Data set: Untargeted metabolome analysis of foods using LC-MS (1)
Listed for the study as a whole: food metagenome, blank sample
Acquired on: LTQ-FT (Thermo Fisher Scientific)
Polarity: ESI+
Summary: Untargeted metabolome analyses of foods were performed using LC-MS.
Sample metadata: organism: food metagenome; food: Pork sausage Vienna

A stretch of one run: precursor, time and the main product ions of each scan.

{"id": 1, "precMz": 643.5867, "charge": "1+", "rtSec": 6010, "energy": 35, "masses": [463.372, 625.424, 283.062, 401.213, 626.407, 464.303, 558.378, 607.279, 615.520, 585.401, 265.045], "heights": [1000, 334, 192, 97, 84, 75, 54, 46, 42, 33, 32]}

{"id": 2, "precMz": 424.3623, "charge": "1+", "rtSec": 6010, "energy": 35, "masses": [407.263], "heights": [1000]}

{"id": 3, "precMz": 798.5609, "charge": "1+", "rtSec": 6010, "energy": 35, "masses": [780.404, 713.251, 781.048, 716.689, 556.395, 761.949, 491.160, 658.071, 730.881, 264.329, 386.217, 625.952, 469.918, 519.724, 749.296, 555.560, 547.263, 696.342, 408.136, 654.713, 627.501, 348.153], "heights": [1000, 334, 70, 63, 61, 56, 54, 48, 43, 39, 38, 38, 36, 35, 35, 35, 34, 34, 33, 32, 31, 30]}

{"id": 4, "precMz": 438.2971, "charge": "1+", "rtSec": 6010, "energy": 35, "masses": [420.331, 421.312, 407.316, 285.336, 408.287], "heights": [1000, 296, 247, 85, 49]}

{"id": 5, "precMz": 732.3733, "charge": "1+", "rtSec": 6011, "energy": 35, "masses": [713.629, 413.112, 714.438, 695.849, 634.140, 503.614, 715.332, 611.062, 646.604, 671.562, 557.386, 573.505, 643.518, 292.249, 515.241, 587.592, 542.719, 522.516, 467.303, 669.599, 560.228, 341.343, 448.493, 604.551, 558.543, 685.701, 534.654, 673.485, 468.031, 446.256, 699.498, 687.699, 519.229, 415.721, 661.843, 257.981], "heights": [1000, 517, 382, 308, 306, 280, 262, 197, 193, 188, 188, 170, 169, 164, 143, 121, 120, 118, 116, 115, 115, 111, 108, 107, 107, 107, 104, 104, 98, 98, 98, 98, 97, 97, 96, 92]}

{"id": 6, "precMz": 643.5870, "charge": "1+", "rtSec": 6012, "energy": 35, "masses": [463.354, 625.435, 283.107, 464.410, 626.568, 594.471, 401.452, 607.378, 558.587, 370.970], "heights": [1000, 384, 139, 117, 59, 53, 52, 37, 35, 32]}

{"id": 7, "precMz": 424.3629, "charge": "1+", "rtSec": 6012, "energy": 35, "masses": [407.257], "heights": [1000]}

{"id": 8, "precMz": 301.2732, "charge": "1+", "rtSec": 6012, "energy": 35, "masses": [283.095, 207.173, 258.890, 215.976, 284.079, 255.119, 272.981, 265.221, 257.202, 245.266, 156.877, 133.082, 218.010, 120.889, 189.161, 241.035, 231.088, 237.999, 163.094, 286.288, 243.145, 224.132, 274.105, 197.017, 225.099, 270.212], "heights": [1000, 188, 185, 163, 159, 151, 125, 125, 122, 102, 89, 83, 80, 79, 76, 64, 62, 62, 58, 58, 55, 53, 48, 37, 37, 37]}

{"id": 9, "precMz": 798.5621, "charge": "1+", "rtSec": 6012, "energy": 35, "masses": [780.632, 713.095, 754.631, 657.278, 694.492, 698.653, 779.926, 781.718, 553.322, 752.615, 470.019, 645.410, 513.609, 531.885, 595.463, 615.435, 741.639, 739.581, 457.536, 516.560, 539.380, 542.750, 730.131, 630.570, 460.468, 740.457, 724.649, 521.696, 612.219, 399.324, 455.334, 766.612, 351.250, 465.712, 680.499, 611.070], "heights": [1000, 326, 208, 172, 172, 170, 155, 149, 148, 137, 127, 114, 107, 97, 90, 88, 87, 80, 80, 78, 77, 74, 74, 73, 71, 71, 65, 65, 58, 51, 51, 51, 47, 46, 43, 42]}

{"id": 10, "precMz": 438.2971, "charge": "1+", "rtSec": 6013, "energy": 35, "masses": [420.326, 421.343, 407.283, 284.339, 408.391], "heights": [1000, 590, 325, 253, 110]}

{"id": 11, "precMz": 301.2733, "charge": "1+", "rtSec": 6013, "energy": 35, "masses": [283.188, 227.140, 227.987, 114.853, 244.725, 242.303, 152.881, 259.949, 138.971, 212.930, 288.979, 272.869], "heights": [1000, 72, 55, 50, 47, 47, 47, 45, 42, 35, 35, 33]}

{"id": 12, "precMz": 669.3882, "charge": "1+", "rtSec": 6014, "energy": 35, "masses": [596.472, 584.399, 511.345, 651.438, 566.395, 595.572, 412.325, 286.115, 570.301, 424.237, 483.248, 650.752, 493.533, 578.384, 371.355, 547.166], "heights": [1000, 939, 216, 199, 148, 123, 103, 93, 63, 50, 48, 47, 42, 40, 32, 31]}

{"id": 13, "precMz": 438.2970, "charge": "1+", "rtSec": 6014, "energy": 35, "masses": [421.309, 420.322, 407.252, 285.356, 408.327], "heights": [1000, 822, 336, 167, 160]}

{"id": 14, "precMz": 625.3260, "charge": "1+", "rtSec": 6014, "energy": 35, "masses": [540.289, 539.243, 373.224], "heights": [1000, 70, 67]}

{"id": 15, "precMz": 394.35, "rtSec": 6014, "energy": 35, "masses": [363.340, 309.154], "heights": [1000, 43]}

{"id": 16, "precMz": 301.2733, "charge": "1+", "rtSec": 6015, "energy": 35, "masses": [283.089, 273.816, 273.009, 165.141, 256.920, 255.002, 271.308, 284.101, 143.181, 260.988, 241.183, 247.252, 91.103, 269.168, 156.022, 264.861, 257.976], "heights": [1000, 230, 161, 146, 137, 96, 93, 93, 89, 82, 81, 68, 64, 61, 58, 58, 57]}

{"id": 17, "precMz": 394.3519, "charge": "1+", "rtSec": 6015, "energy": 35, "masses": [363.330], "heights": [1000]}

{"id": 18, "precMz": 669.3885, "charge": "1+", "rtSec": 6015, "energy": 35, "masses": [584.418, 596.329, 651.232, 566.432, 595.700, 511.418, 286.274, 412.173, 570.396, 493.402, 375.440, 510.528, 201.110, 446.456], "heights": [1000, 661, 270, 186, 172, 165, 156, 93, 70, 60, 48, 47, 35, 32]}

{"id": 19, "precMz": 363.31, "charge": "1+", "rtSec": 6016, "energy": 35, "masses": [195.117, 257.141, 177.007, 132.973, 301.168, 212.927, 345.245, 319.165, 257.865], "heights": [1000, 266, 231, 131, 124, 60, 53, 47, 31]}

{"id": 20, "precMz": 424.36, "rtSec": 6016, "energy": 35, "masses": [407.223], "heights": [1000]}

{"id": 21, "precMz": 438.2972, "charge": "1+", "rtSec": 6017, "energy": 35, "masses": [420.319, 284.329, 407.231], "heights": [1000, 282, 98]}

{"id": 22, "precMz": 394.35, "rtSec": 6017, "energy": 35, "masses": [363.192], "heights": [1000]}

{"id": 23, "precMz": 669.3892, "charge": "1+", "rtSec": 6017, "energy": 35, "masses": [584.300, 596.411, 511.392, 286.169, 566.511, 651.600, 595.561, 412.383, 493.350, 570.531, 650.497, 462.228, 424.284, 375.318, 475.422], "heights": [1000, 944, 299, 214, 170, 153, 112, 72, 70, 65, 61, 50, 44, 34, 33]}

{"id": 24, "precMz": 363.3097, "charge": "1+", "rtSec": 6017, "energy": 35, "masses": [195.113, 133.009, 257.133, 176.977, 319.270, 150.999, 301.159], "heights": [1000, 196, 148, 146, 58, 56, 51]}

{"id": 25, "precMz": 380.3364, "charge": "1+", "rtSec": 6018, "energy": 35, "masses": [363.272], "heights": [1000]}

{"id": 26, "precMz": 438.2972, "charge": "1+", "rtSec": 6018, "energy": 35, "masses": [420.311, 284.310, 407.321], "heights": [1000, 267, 62]}

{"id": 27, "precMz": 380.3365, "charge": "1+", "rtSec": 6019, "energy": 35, "masses": [363.324, 362.345], "heights": [1000, 58]}

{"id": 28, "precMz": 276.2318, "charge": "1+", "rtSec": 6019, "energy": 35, "masses": [97.916, 177.128, 126.013, 205.173, 135.064, 120.986, 186.985, 234.218, 248.085, 180.044, 163.026, 178.966], "heights": [1000, 262, 250, 142, 115, 108, 74, 57, 57, 52, 46, 35]}

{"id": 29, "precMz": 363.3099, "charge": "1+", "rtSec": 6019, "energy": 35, "masses": [195.121, 132.954, 257.166, 176.979, 319.266, 301.124, 212.901, 151.019], "heights": [1000, 254, 252, 209, 120, 84, 53, 30]}

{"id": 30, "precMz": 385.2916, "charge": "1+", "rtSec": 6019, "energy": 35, "masses": [367.157, 284.210, 283.124, 161.124, 312.098, 134.896, 310.909, 187.065, 285.105, 324.092, 211.058, 342.903, 305.316, 293.250, 136.005, 192.064, 222.901, 304.232, 203.113, 257.219, 300.716, 321.292, 148.898, 329.256, 285.957, 189.020, 349.136, 175.189, 338.354, 351.748, 281.301, 319.300, 341.047, 251.226, 187.871, 291.156], "heights": [1000, 684, 561, 339, 306, 305, 292, 277, 268, 260, 183, 174, 163, 152, 143, 143, 138, 131, 129, 129, 128, 128, 106, 103, 99, 98, 95, 92, 84, 83, 77, 75, 72, 71, 69, 59]}

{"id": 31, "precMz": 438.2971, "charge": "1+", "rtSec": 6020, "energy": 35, "masses": [420.314, 266.290, 407.238], "heights": [1000, 46, 41]}

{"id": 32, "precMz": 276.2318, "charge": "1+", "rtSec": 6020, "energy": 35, "masses": [97.899, 177.229, 126.027, 205.164, 187.097, 163.048, 178.129, 181.916, 95.022, 121.054, 122.897, 179.118, 206.162, 248.075, 140.009, 220.178], "heights": [1000, 498, 370, 211, 124, 108, 86, 79, 76, 65, 58, 54, 53, 52, 38, 32]}

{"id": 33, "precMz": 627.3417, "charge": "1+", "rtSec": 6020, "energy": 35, "masses": [394.346, 514.412, 542.437, 429.239, 457.320, 366.241, 541.646, 439.245, 401.343, 524.356, 395.473, 515.508, 609.323, 608.596, 413.352, 595.349, 411.256, 255.192, 591.465, 543.392, 549.276, 420.194], "heights": [1000, 861, 716, 347, 231, 189, 161, 124, 96, 74, 70, 65, 57, 54, 54, 49, 45, 38, 38, 34, 30, 30]}

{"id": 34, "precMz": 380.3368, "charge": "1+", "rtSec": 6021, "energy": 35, "masses": [363.310], "heights": [1000]}

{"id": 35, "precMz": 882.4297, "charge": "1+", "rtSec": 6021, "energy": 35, "masses": [797.394, 623.361, 571.394, 538.259, 712.361, 769.456, 569.409, 684.180, 694.136, 425.261, 779.423, 649.502], "heights": [1000, 341, 318, 224, 190, 59, 55, 54, 48, 40, 38, 35]}

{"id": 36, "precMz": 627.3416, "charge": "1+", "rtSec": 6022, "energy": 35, "masses": [394.262, 542.377, 514.398, 429.340, 457.302, 366.277, 401.151, 541.631, 439.211, 543.332, 524.389, 413.402, 420.494, 239.124, 395.334, 412.375, 411.245, 279.254, 515.377], "heights": [1000, 960, 846, 200, 181, 150, 110, 98, 92, 81, 77, 74, 68, 63, 61, 58, 50, 43, 34]}

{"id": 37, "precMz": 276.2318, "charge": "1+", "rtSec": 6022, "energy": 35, "masses": [97.990, 177.119, 126.023, 120.980, 205.139, 187.166, 134.978, 140.013, 180.125, 113.908, 220.196, 94.908, 258.136], "heights": [1000, 381, 184, 140, 137, 127, 98, 83, 56, 41, 40, 40, 33]}

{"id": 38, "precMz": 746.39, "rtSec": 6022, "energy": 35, "masses": [357.194, 521.344, 729.434, 728.627, 599.572, 687.958, 727.827, 719.786, 696.408, 353.144, 388.160, 714.853, 432.481, 703.327, 578.677, 460.363, 297.148, 412.932, 559.495, 271.283, 683.573, 493.346, 676.505, 315.072, 327.354, 592.362, 611.277, 630.396, 397.081, 567.154, 660.288, 393.413, 560.569, 435.182, 465.418, 500.164], "heights": [1000, 517, 274, 225, 106, 99, 99, 97, 92, 89, 86, 85, 84, 80, 77, 72, 72, 65, 65, 57, 55, 51, 49, 46, 46, 45, 42, 42, 40, 39, 37, 37, 37, 37, 36, 34]}

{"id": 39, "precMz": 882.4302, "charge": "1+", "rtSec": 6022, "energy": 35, "masses": [797.420, 571.382, 623.422, 712.239, 538.273, 769.379, 458.275, 684.340, 694.317, 597.370, 668.315, 437.434], "heights": [1000, 306, 289, 211, 173, 47, 44, 37, 36, 35, 33, 32]}

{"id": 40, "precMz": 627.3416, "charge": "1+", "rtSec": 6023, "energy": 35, "masses": [394.262, 514.330, 542.286, 543.349, 515.421, 395.285, 429.287, 457.262, 366.264, 439.388, 401.351, 411.161, 430.359, 524.385, 525.474, 413.335, 544.587, 458.205, 281.220, 367.354, 431.324, 516.392, 402.332], "heights": [1000, 811, 763, 415, 374, 365, 301, 163, 141, 138, 113, 89, 82, 73, 63, 57, 45, 43, 42, 35, 34, 33, 31]}
